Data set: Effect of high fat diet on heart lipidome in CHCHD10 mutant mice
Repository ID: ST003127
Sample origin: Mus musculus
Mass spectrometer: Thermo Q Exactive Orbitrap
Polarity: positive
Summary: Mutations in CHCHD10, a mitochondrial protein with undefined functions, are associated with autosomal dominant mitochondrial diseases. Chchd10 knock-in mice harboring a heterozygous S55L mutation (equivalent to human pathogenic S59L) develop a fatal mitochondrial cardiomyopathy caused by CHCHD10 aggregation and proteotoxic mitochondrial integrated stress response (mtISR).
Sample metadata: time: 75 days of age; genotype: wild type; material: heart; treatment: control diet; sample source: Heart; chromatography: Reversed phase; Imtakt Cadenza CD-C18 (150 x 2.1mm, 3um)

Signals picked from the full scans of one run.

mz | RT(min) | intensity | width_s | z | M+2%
772.578 | 7.90 | 3.6e5 | 10 | 1 | -
538.387 | 7.92 | 2.0e6 | 12 | 1 | 6
373.211 | 7.92 | 1.6e6 | 8 | 1 | 4
367.194 | 7.92 | 6.5e5 | 8 | 1 | -
435.182 | 7.92 | 5.7e5 | 11 | 1 | -
389.185 | 7.92 | 4.8e5 | 8 | 1 | -
385.167 | 7.92 | 4.3e5 | 10 | 1 | 41
717.417 | 7.92 | 3.5e5 | 8 | 1 | -
723.433 | 7.92 | 3.2e5 | 8 | 1 | -
954.672 | 7.96 | 6.1e5 | 8 | 1 | 20
441.199 | 7.96 | 3.1e5 | 12 | 1 | -
530.358 | 8.02 | 4.5e5 | 10 | 1 | -
508.377 | 8.05 | 4.3e6 | 10 | 1 | 5
651.381 | 8.07 | 3.3e6 | 12 | 1 | 7
673.362 | 8.07 | 1.0e6 | 11 | 1 | 8
582.458 | 8.07 | 9.8e5 | 9 | 1 | -
728.552 | 8.07 | 5.3e5 | 9 | 1 | 14
695.344 | 8.07 | 3.2e5 | 11 | 1 | -
910.647 | 8.11 | 7.1e5 | 10 | 1 | 18
256.227 | 8.15 | 3.0e5 | 10 | 1 | -
684.526 | 8.21 | 7.4e5 | 9 | 1 | 10
537.334 | 8.21 | 4.1e5 | 10 | 1 | -
866.620 | 8.27 | 8.8e5 | 9 | 1 | 20
282.279 | 8.27 | 8.0e5 | 12 | 1 | -
510.392 | 8.29 | 2.3e6 | 11 | 1 | 5
445.399 | 8.29 | 7.6e5 | 10 | 1 | -
560.369 | 8.29 | 6.4e5 | 12 | 1 | -
424.282 | 8.31 | 5.2e6 | 10 | 1 | 8
771.645 | 8.31 | 2.8e6 | 7 | 1 | 12
473.431 | 8.31 | 8.4e5 | 8 | 1 | -
444.379 | 8.31 | 7.6e5 | 10 | 1 | -
487.447 | 8.31 | 7.6e5 | 8 | 1 | -
368.316 | 8.31 | 7.6e5 | 8 | 1 | -
459.415 | 8.31 | 5.4e5 | 8 | 1 | -
250.177 | 8.31 | 5.2e5 | 10 | 1 | -
678.470 | 8.31 | 4.4e5 | 15 | 1 | -
430.364 | 8.33 | 3.1e6 | 10 | 1 | 3
270.242 | 8.33 | 2.8e6 | 8 | 1 | -
271.227 | 8.33 | 1.9e6 | 8 | 1 | -
362.303 | 8.33 | 1.5e6 | 10 | 1 | -
563.349 | 8.33 | 1.4e6 | 10 | 1 | 6
266.172 | 8.33 | 1.2e6 | 10 | 1 | -
793.627 | 8.33 | 1.2e6 | 8 | 1 | 11
406.293 | 8.33 | 1.1e6 | 10 | 1 | -
411.303 | 8.33 | 5.8e5 | 10 | 1 | -
444.331 | 8.33 | 4.0e5 | 10 | 1 | -
677.395 | 8.33 | 3.4e5 | 12 | 1 | -
907.349 | 8.35 | 2.3e6 | 10 | 1 | 20
986.488 | 8.35 | 2.2e6 | 8 | 1 | 20
930.425 | 8.35 | 2.0e6 | 11 | 1 | 21
972.472 | 8.35 | 1.3e6 | 8 | 1 | 27
541.367 | 8.35 | 1.1e6 | 8 | 1 | -
923.323 | 8.35 | 7.3e5 | 10 | 1 | 23
411.182 | 8.35 | 6.5e5 | 10 | 1 | -
786.600 | 8.35 | 6.0e5 | 16 | 1 | -
418.216 | 8.35 | 5.9e5 | 8 | 1 | -
846.564 | 8.37 | 1.2e6 | 10 | 1 | 17
361.167 | 8.37 | 5.6e5 | 10 | 1 | 45
429.154 | 8.37 | 4.4e5 | 10 | 1 | 34
349.211 | 8.37 | 3.4e5 | 10 | 1 | -
790.559 | 8.37 | 3.3e5 | 12 | 1 | -
640.499 | 8.39 | 8.7e5 | 8 | 1 | 8
569.402 | 8.41 | 5.1e5 | 10 | 1 | -
386.326 | 8.43 | 1.5e6 | 11 | 1 | -
757.648 | 8.43 | 7.6e5 | 7 | 1 | -
494.405 | 8.43 | 4.8e5 | 8 | 1 | -
822.594 | 8.45 | 7.5e5 | 10 | 1 | -
488.311 | 8.47 | 4.6e6 | 10 | 1 | 4
510.293 | 8.47 | 1.5e6 | 11 | 1 | 4
448.296 | 8.47 | 4.6e5 | 10 | 1 | -
931.651 | 8.47 | 4.4e5 | 7 | 1 | 18
504.285 | 8.47 | 4.1e5 | 8 | 1 | 23
953.633 | 8.47 | 3.2e5 | 7 | 1 | -
492.345 | 8.53 | 5.7e5 | 11 | 1 | -
256.227 | 8.53 | 3.5e5 | 9 | 1 | -
596.474 | 8.55 | 7.5e5 | 10 | 1 | -
503.394 | 8.59 | 4.6e5 | 9 | 1 | -
496.340 | 8.61 | 1.2e6 | 15 | 1 | 5
778.568 | 8.63 | 4.5e5 | 10 | 1 | -
518.322 | 8.63 | 3.0e5 | 13 | 1 | -
326.378 | 8.67 | 1.0e6 | 13 | 1 | -
431.384 | 8.70 | 3.9e6 | 12 | 1 | 4
771.646 | 8.72 | 1.4e6 | 8 | 1 | 13
312.362 | 8.72 | 9.9e5 | 11 | 1 | -
473.431 | 8.72 | 4.5e5 | 10 | 1 | -
444.380 | 8.72 | 4.0e5 | 15 | 1 | -
882.585 | 8.72 | 4.0e5 | 12 | 1 | -
468.346 | 8.72 | 3.4e5 | 10 | 1 | -
790.559 | 8.72 | 3.3e5 | 13 | 1 | -
487.447 | 8.72 | 3.2e5 | 12 | 1 | -
836.543 | 8.72 | 3.1e5 | 13 | 1 | -
424.282 | 8.74 | 4.8e6 | 8 | 1 | 7
362.303 | 8.74 | 2.4e6 | 8 | 1 | 3
430.364 | 8.74 | 2.3e6 | 11 | 1 | 4
793.627 | 8.74 | 2.2e6 | 8 | 1 | 16
270.243 | 8.74 | 2.1e6 | 10 | 1 | -
266.173 | 8.74 | 1.7e6 | 8 | 1 | -
271.227 | 8.74 | 1.3e6 | 10 | 1 | -
822.563 | 8.74 | 8.5e5 | 11 | 1 | 17
250.178 | 8.74 | 8.4e5 | 8 | 1 | -
546.353 | 8.74 | 8.2e5 | 11 | - | -
287.222 | 8.74 | 6.9e5 | 10 | 1 | -
628.195 | 8.74 | 6.1e5 | 11 | 1 | 42
394.217 | 8.74 | 6.1e5 | 13 | 1 | -
337.167 | 8.74 | 5.9e5 | 11 | 1 | 34
368.316 | 8.74 | 4.0e5 | 10 | 1 | -
334.308 | 8.74 | 3.7e5 | 8 | 1 | -
523.360 | 8.76 | 4.7e5 | 8 | - | -
508.436 | 8.76 | 4.5e5 | 11 | 1 | 14
552.447 | 8.78 | 5.5e5 | 10 | 1 | -
539.349 | 8.80 | 2.6e6 | 8 | 1 | -
552.403 | 8.80 | 8.3e5 | 13 | 1 | 6
555.323 | 8.80 | 3.8e5 | 7 | 1 | -
810.599 | 8.80 | 3.5e5 | 11 | 1 | -
814.559 | 8.80 | 3.3e5 | 13 | 1 | -
788.615 | 8.80 | 3.1e5 | 12 | - | -
476.395 | 8.82 | 2.6e6 | 8 | 1 | 5
517.367 | 8.82 | 1.7e6 | 8 | 1 | 4
387.304 | 8.82 | 1.0e6 | 10 | 1 | -
459.368 | 8.82 | 9.0e5 | 8 | 1 | 6
481.350 | 8.82 | 7.4e5 | 7 | 1 | -
838.559 | 8.82 | 7.2e5 | 18 | 1 | -
309.279 | 8.82 | 6.0e5 | 8 | 1 | -
298.347 | 8.82 | 3.3e5 | 10 | - | -
499.356 | 8.82 | 3.1e5 | 7 | 1 | -
830.620 | 8.84 | 3.5e5 | 10 | 1 | 18
846.564 | 8.86 | 6.8e5 | 33 | 1 | -
973.521 | 8.90 | 9.3e5 | 11 | 1 | 18
995.503 | 8.90 | 6.2e5 | 11 | 1 | 21
990.547 | 8.90 | 3.4e5 | 11 | 1 | 16
543.383 | 8.94 | 5.3e6 | 10 | 1 | 4
413.320 | 8.94 | 3.0e6 | 10 | 1 | 3
581.339 | 8.94 | 1.3e6 | 9 | 1 | 12
588.442 | 8.94 | 3.8e5 | 9 | 1 | -
508.421 | 8.98 | 3.2e5 | 9 | 1 | -
786.596 | 9.00 | 8.4e5 | 10 | 1 | -
470.421 | 9.04 | 5.2e5 | 12 | 1 | -
355.332 | 9.04 | 4.7e5 | 10 | 1 | -
432.369 | 9.06 | 9.4e5 | 9 | 1 | 4
309.279 | 9.06 | 8.3e5 | 10 | 1 | -
437.324 | 9.06 | 4.4e5 | 9 | 1 | -
415.342 | 9.06 | 3.2e5 | 9 | 1 | -
375.227 | 9.08 | 4.0e5 | 9 | 1 | -
334.311 | 9.08 | 3.6e5 | 11 | 1 | -
578.419 | 9.12 | 4.1e5 | 11 | 1 | -
552.403 | 9.14 | 2.7e6 | 10 | 1 | 6
574.385 | 9.14 | 3.1e5 | 10 | 1 | -
925.521 | 9.17 | 2.0e6 | 10 | 1 | 15
337.274 | 9.17 | 5.9e5 | 10 | 1 | -
969.485 | 9.17 | 5.1e5 | 10 | 1 | -
947.503 | 9.19 | 1.2e6 | 10 | 1 | -
742.568 | 9.19 | 9.3e5 | 10 | 1 | 11
942.548 | 9.19 | 3.6e5 | 10 | 1 | -
569.399 | 9.25 | 7.9e5 | 9 | 1 | 5
591.381 | 9.25 | 7.8e5 | 10 | 1 | 6
439.336 | 9.25 | 4.1e5 | 9 | 1 | -
511.284 | 9.27 | 3.4e5 | 10 | 1 | -
552.310 | 9.27 | 3.1e5 | 9 | 1 | -
496.437 | 9.31 | 3.7e5 | 11 | 1 | 6
470.421 | 9.33 | 7.4e5 | 12 | 1 | 4
393.298 | 9.35 | 5.8e5 | 12 | 1 | -
698.542 | 9.37 | 1.3e6 | 10 | 1 | 10
925.521 | 9.47 | 4.6e6 | 11 | 1 | 15
947.502 | 9.47 | 2.9e6 | 11 | 1 | 16
969.484 | 9.47 | 1.1e6 | 11 | 1 | 16
942.547 | 9.47 | 8.9e5 | 11 | 1 | 16
907.510 | 9.47 | 8.3e5 | 11 | 1 | 15
337.274 | 9.47 | 8.1e5 | 11 | 1 | -
963.471 | 9.47 | 4.6e5 | 11 | 1 | 20
991.467 | 9.47 | 4.3e5 | 11 | 1 | 17
604.473 | 9.47 | 3.4e5 | 9 | 1 | 10
985.454 | 9.47 | 3.3e5 | 11 | 1 | 22
328.321 | 9.49 | 1.9e6 | 9 | 1 | 2
569.436 | 9.49 | 6.4e5 | 10 | 1 | 9
368.425 | 9.52 | 1.2e6 | 15 | 1 | 3
342.373 | 9.56 | 5.5e5 | 15 | 1 | -
510.356 | 9.56 | 3.0e5 | 11 | 1 | -
654.516 | 9.58 | 1.4e6 | 10 | 1 | 8
679.412 | 9.74 | 4.9e5 | 14 | 1 | 9
653.396 | 9.76 | 5.0e5 | 12 | 1 | 7
925.520 | 9.79 | 5.1e6 | 11 | 1 | 15
947.502 | 9.79 | 3.4e6 | 11 | 1 | 16
907.510 | 9.79 | 1.6e6 | 11 | 1 | 16
969.484 | 9.79 | 1.3e6 | 11 | 1 | 16
942.547 | 9.79 | 8.4e5 | 11 | 1 | 17
963.471 | 9.79 | 4.9e5 | 11 | 1 | 19
985.453 | 9.79 | 3.6e5 | 11 | 1 | 19
991.466 | 9.81 | 4.6e5 | 14 | 1 | 15
610.489 | 9.83 | 1.4e6 | 10 | 1 | 7
951.537 | 9.97 | 3.2e5 | 13 | 1 | 18
566.463 | 10.08 | 9.4e5 | 10 | 1 | 7
822.564 | 10.12 | 3.6e6 | 23 | 1 | 15
310.310 | 10.12 | 1.6e6 | 10 | 1 | 3
591.381 | 10.12 | 3.5e5 | 11 | 1 | -
569.399 | 10.12 | 3.2e5 | 10 | 1 | -
564.439 | 10.14 | 3.9e5 | 10 | 1 | -
820.549 | 10.18 | 1.2e6 | 16 | 1 | -
838.559 | 10.18 | 9.0e5 | 16 | 1 | -
866.590 | 10.18 | 4.7e5 | 23 | 1 | 23
848.580 | 10.20 | 6.6e5 | 23 | 1 | -
538.423 | 10.20 | 5.9e5 | 11 | 1 | 6
510.452 | 10.26 | 2.5e6 | 12 | 1 | 7
844.546 | 10.30 | 7.6e5 | 21 | 1 | -
800.579 | 10.30 | 6.8e5 | 23 | 1 | -
702.214 | 10.30 | 4.5e5 | 13 | 1 | 53
484.436 | 10.32 | 2.7e6 | 11 | 1 | 6
774.564 | 10.32 | 1.3e6 | 13 | 1 | 15
381.297 | 10.32 | 3.9e5 | 10 | 1 | -
786.601 | 10.34 | 6.1e5 | 15 | 1 | -
522.437 | 10.34 | 6.1e5 | 10 | 1 | 6
796.547 | 10.34 | 5.6e5 | 12 | 1 | -
846.563 | 10.34 | 4.7e5 | 15 | 1 | -
814.560 | 10.42 | 3.7e5 | 10 | 1 | -
672.504 | 10.42 | 3.3e5 | 12 | 1 | -
494.361 | 10.44 | 1.8e6 | 11 | 1 | 5
516.343 | 10.44 | 5.5e5 | 10 | 1 | 6
927.536 | 10.49 | 6.4e5 | 15 | 1 | 16
336.326 | 10.51 | 1.9e6 | 10 | 1 | 3
319.300 | 10.51 | 3.6e5 | 10 | 1 | -
798.564 | 10.55 | 1.1e6 | 12 | 1 | -
850.595 | 10.59 | 3.6e5 | 12 | 1 | -
884.544 | 10.61 | 5.4e5 | 11 | 1 | 21
973.521 | 10.61 | 4.6e5 | 11 | 1 | 21
889.499 | 10.61 | 3.1e5 | 11 | 1 | 18
354.409 | 10.65 | 2.4e6 | 16 | 1 | 3
413.266 | 10.65 | 4.6e5 | 20 | 1 | -
340.394 | 10.67 | 2.1e6 | 14 | 1 | 3
391.284 | 10.67 | 1.1e6 | 63 | 1 | -
774.565 | 10.69 | 3.7e5 | 12 | 1 | -
806.569 | 10.75 | 3.4e5 | 15 | 1 | -
927.536 | 10.82 | 7.8e5 | 14 | 1 | 17
326.378 | 10.82 | 7.6e5 | 11 | 1 | 3
567.380 | 10.84 | 7.4e5 | 11 | 1 | 6
949.518 | 10.84 | 5.4e5 | 14 | 1 | 17
545.398 | 10.84 | 5.2e5 | 10 | 1 | 6
593.396 | 10.86 | 3.0e6 | 11 | 1 | 6
571.414 | 10.86 | 2.3e6 | 11 | 1 | 6
441.351 | 10.86 | 1.1e6 | 11 | 1 | 4
609.370 | 10.86 | 6.1e5 | 11 | 1 | 13
838.559 | 10.86 | 3.2e5 | 16 | 1 | -
393.297 | 10.94 | 8.5e5 | 14 | 1 | 3
416.373 | 10.94 | 3.2e5 | 12 | 1 | -
580.434 | 11.19 | 6.5e5 | 13 | 1 | 7
798.565 | 11.21 | 3.9e5 | 23 | 1 | -
473.318 | 11.23 | 1.6e6 | 10 | 1 | 5
574.439 | 11.25 | 4.7e5 | 10 | 1 | 8
498.452 | 11.40 | 7.5e5 | 12 | 1 | 6
836.544 | 11.40 | 6.1e5 | 12 | 1 | -
841.499 | 11.40 | 3.8e5 | 11 | 1 | 15
925.520 | 11.44 | 3.1e6 | 11 | 1 | 16
947.502 | 11.44 | 1.5e6 | 11 | 1 | -
942.547 | 11.44 | 6.5e5 | 11 | 1 | 16
969.484 | 11.44 | 6.5e5 | 11 | 1 | -
599.504 | 11.44 | 5.2e5 | 11 | 1 | 9
886.559 | 11.88 | 3.7e5 | 10 | 1 | 20
370.404 | 11.90 | 1.3e6 | 19 | 1 | 4
878.494 | 11.90 | 4.4e5 | 12 | 1 | 16
856.512 | 11.92 | 1.5e6 | 12 | 1 | 16
606.476 | 11.96 | 8.9e5 | 11 | 1 | 6
866.591 | 11.96 | 3.3e5 | 26 | 1 | 21
850.596 | 12.07 | 1.1e6 | 15 | 1 | 16
852.554 | 12.11 | 5.0e5 | 15 | 1 | 19
776.232 | 12.13 | 3.4e5 | 14 | 1 | 55
802.538 | 12.15 | 7.9e5 | 15 | 1 | 14
802.595 | 12.38 | 3.3e5 | 12 | 1 | -
321.315 | 12.42 | 3.1e6 | 10 | 1 | 3
360.323 | 12.42 | 1.3e6 | 10 | 1 | -
422.293 | 12.42 | 3.2e5 | 11 | 1 | -
303.304 | 12.44 | 6.2e5 | 11 | 1 | -
649.659 | 12.44 | 4.7e5 | 8 | 1 | -
876.475 | 12.48 | 4.9e5 | 11 | 1 | -
547.519 | 12.48 | 4.8e5 | 12 | 1 | -
312.325 | 12.48 | 4.6e5 | 12 | 1 | -
832.511 | 12.50 | 3.1e6 | 13 | 1 | 17
854.493 | 12.50 | 9.4e5 | 12 | 1 | 21
512.467 | 12.56 | 2.4e6 | 13 | 1 | -
850.534 | 12.62 | 2.1e6 | 16 | 1 | 15
866.589 | 12.62 | 3.1e5 | 16 | 1 | -
612.162 | 12.64 | 3.2e5 | 15 | 1 | 47
826.595 | 12.66 | 2.2e6 | 10 | 1 | -
905.514 | 12.66 | 6.4e5 | 11 | 1 | 17
419.315 | 12.66 | 5.0e5 | 43 | 1 | -
808.584 | 12.66 | 3.8e5 | 11 | 1 | -
800.578 | 12.66 | 3.2e5 | 12 | 1 | -
900.559 | 12.68 | 8.6e5 | 12 | 1 | 18
848.577 | 12.68 | 7.5e5 | 11 | 1 | -
623.503 | 12.68 | 5.8e5 | 11 | 1 | 11
883.532 | 12.68 | 3.5e5 | 11 | 1 | 18
786.600 | 12.68 | 3.2e5 | 20 | - | -
858.526 | 12.68 | 3.1e5 | 16 | 1 | 36
798.564 | 12.70 | 5.3e5 | 11 | 1 | -
790.537 | 12.70 | 4.3e5 | 12 | 1 | 19
850.594 | 12.72 | 8.9e5 | 15 | 1 | -
836.543 | 12.72 | 5.6e5 | 11 | 1 | -
824.578 | 12.72 | 4.8e5 | 13 | 1 | -
841.498 | 12.72 | 3.7e5 | 11 | 1 | -
647.503 | 12.72 | 3.1e5 | 11 | 1 | 14
582.545 | 12.74 | 1.1e6 | 12 | 1 | 9
778.537 | 12.74 | 9.2e5 | 12 | 1 | 17
822.564 | 12.74 | 5.8e5 | 21 | 1 | -
620.491 | 12.74 | 5.5e5 | 13 | - | -
820.549 | 12.76 | 3.5e5 | 12 | 1 | -
728.522 | 12.93 | 6.1e5 | 28 | 1 | 12
808.511 | 12.95 | 5.6e5 | 15 | 1 | -
612.162 | 12.95 | 3.9e5 | 11 | 1 | 34
900.550 | 13.01 | 2.4e6 | 12 | 1 | 16
843.513 | 13.01 | 6.3e5 | 13 | 1 | 15
916.523 | 13.01 | 3.7e5 | 10 | 1 | 34
985.527 | 13.01 | 3.6e5 | 12 | 1 | 19
821.530 | 13.01 | 3.3e5 | 10 | 1 | -
838.558 | 13.03 | 9.5e5 | 12 | 1 | 17
914.430 | 13.03 | 6.6e5 | 10 | 1 | 17
891.353 | 13.03 | 6.4e5 | 11 | 1 | 20
339.289 | 13.03 | 3.7e5 | 12 | 1 | -
886.398 | 13.03 | 3.6e5 | 12 | 1 | 21
866.589 | 13.03 | 3.2e5 | 17 | 1 | -
956.476 | 13.03 | 3.1e5 | 11 | 1 | 12
869.372 | 13.05 | 1.0e6 | 10 | 1 | 22
970.493 | 13.05 | 5.7e5 | 11 | 1 | 32
907.327 | 13.05 | 4.5e5 | 12 | 1 | 23
702.506 | 13.09 | 7.2e5 | 13 | 1 | 12
927.534 | 13.11 | 6.7e5 | 17 | 1 | 18
816.552 | 13.11 | 5.7e5 | 12 | 1 | 15
949.516 | 13.11 | 4.1e5 | 16 | 1 | 17
854.568 | 13.15 | 9.9e5 | 12 | 1 | 16
312.326 | 13.17 | 2.2e6 | 12 | 1 | 3
621.426 | 13.17 | 3.9e5 | 12 | 1 | 8
599.445 | 13.17 | 3.6e5 | 11 | 1 | -
754.537 | 13.19 | 1.2e6 | 15 | 1 | 13
826.534 | 13.19 | 9.1e5 | 12 | 1 | -
595.411 | 13.23 | 4.9e5 | 11 | 1 | 7
573.429 | 13.23 | 3.2e5 | 11 | 1 | -
1153.720 | 13.25 | 5.6e5 | 14 | 1 | 26
1175.701 | 13.25 | 3.4e5 | 10 | 1 | 27
786.506 | 13.33 | 2.2e6 | 12 | 1 | 14
808.486 | 13.35 | 5.3e5 | 12 | 1 | 17
826.593 | 13.46 | 4.3e5 | 26 | 1 | 16
885.496 | 13.48 | 4.7e5 | 14 | 1 | -
800.518 | 13.50 | 2.6e6 | 13 | 1 | -
421.284 | 13.50 | 4.6e5 | 12 | 1 | -
816.492 | 13.54 | 5.1e5 | 17 | 1 | -
814.559 | 13.56 | 4.6e5 | 12 | 1 | -
884.539 | 13.62 | 2.0e6 | 17 | 1 | 23
608.464 | 13.62 | 1.7e6 | 12 | 1 | 10
812.556 | 13.62 | 8.2e5 | 13 | 1 | -
961.527 | 13.62 | 7.2e5 | 11 | 1 | 33
819.513 | 13.62 | 4.1e5 | 13 | 1 | -
876.549 | 13.64 | 6.2e6 | 12 | 1 | -
892.523 | 13.64 | 1.4e6 | 13 | 1 | -
802.533 | 13.64 | 1.2e6 | 13 | 1 | -
842.508 | 13.69 | 2.3e6 | 19 | 1 | 22
911.511 | 13.69 | 1.3e6 | 23 | 1 | -
894.522 | 13.69 | 8.2e5 | 13 | 1 | 18
326.341 | 13.69 | 7.7e5 | 11 | 1 | -
900.557 | 13.71 | 4.0e6 | 12 | 1 | 27
905.513 | 13.71 | 2.5e6 | 12 | 1 | 22
623.502 | 13.71 | 2.5e6 | 12 | 1 | 12
883.531 | 13.71 | 1.4e6 | 12 | - | -
927.494 | 13.71 | 8.8e5 | 13 | 1 | 26
314.287 | 13.71 | 4.5e5 | 11 | 1 | -
815.479 | 13.71 | 4.4e5 | 13 | - | -
921.482 | 13.71 | 4.3e5 | 13 | 1 | 13
862.604 | 13.71 | 3.5e5 | 18 | 1 | -
788.542 | 13.73 | 2.4e6 | 12 | 1 | 16
599.502 | 13.73 | 1.9e6 | 12 | 1 | 9
793.498 | 13.73 | 1.7e6 | 11 | 1 | -
771.516 | 13.73 | 6.6e5 | 12 | 1 | -
792.552 | 13.75 | 4.1e5 | 14 | 1 | 22
836.520 | 13.77 | 2.4e6 | 11 | 1 | 17
675.542 | 13.79 | 6.1e6 | 12 | 1 | 9
880.583 | 13.79 | 5.1e6 | 13 | 1 | 19
697.524 | 13.79 | 9.5e5 | 12 | 1 | -
858.501 | 13.79 | 5.2e5 | 12 | 1 | 16
678.506 | 13.81 | 2.6e6 | 13 | 1 | 9
931.529 | 13.87 | 9.0e5 | 13 | 1 | 19
814.571 | 13.87 | 3.7e5 | 16 | 1 | -
596.560 | 13.87 | 3.2e5 | 12 | 1 | -
926.574 | 13.89 | 1.3e6 | 13 | 1 | 20
649.518 | 13.89 | 8.4e5 | 13 | 1 | 12
1020.790 | 13.89 | 3.6e5 | 12 | 1 | -
909.548 | 13.91 | 4.1e5 | 13 | - | -
339.289 | 13.93 | 5.5e5 | 14 | - | -
786.599 | 13.93 | 4.9e5 | 7 | 1 | -
795.513 | 13.95 | 9.4e5 | 11 | 1 | -
790.560 | 13.95 | 8.9e5 | 12 | 1 | -
337.273 | 13.95 | 4.4e5 | 13 | 1 | -
817.495 | 13.95 | 3.6e5 | 10 | 1 | -
773.530 | 13.97 | 5.5e5 | 13 | 1 | -
590.480 | 14.01 | 4.3e5 | 11 | - | -
494.565 | 14.03 | 4.7e5 | 11 | 1 | -
850.592 | 14.05 | 5.8e5 | 17 | - | -
776.517 | 14.07 | 1.1e6 | 5 | - | -
888.622 | 14.07 | 1.1e6 | 7 | 1 | -
798.563 | 14.07 | 9.1e5 | 12 | 1 | 20
937.527 | 14.09 | 5.9e6 | 7 | 1 | 16
808.511 | 14.09 | 4.1e6 | 13 | 1 | 13
723.538 | 14.09 | 1.9e6 | 9 | 1 | -
910.507 | 14.09 | 1.0e6 | 6 | - | -
986.677 | 14.09 | 7.4e5 | 3 | - | -
920.538 | 14.11 | 3.0e6 | 16 | 1 | -
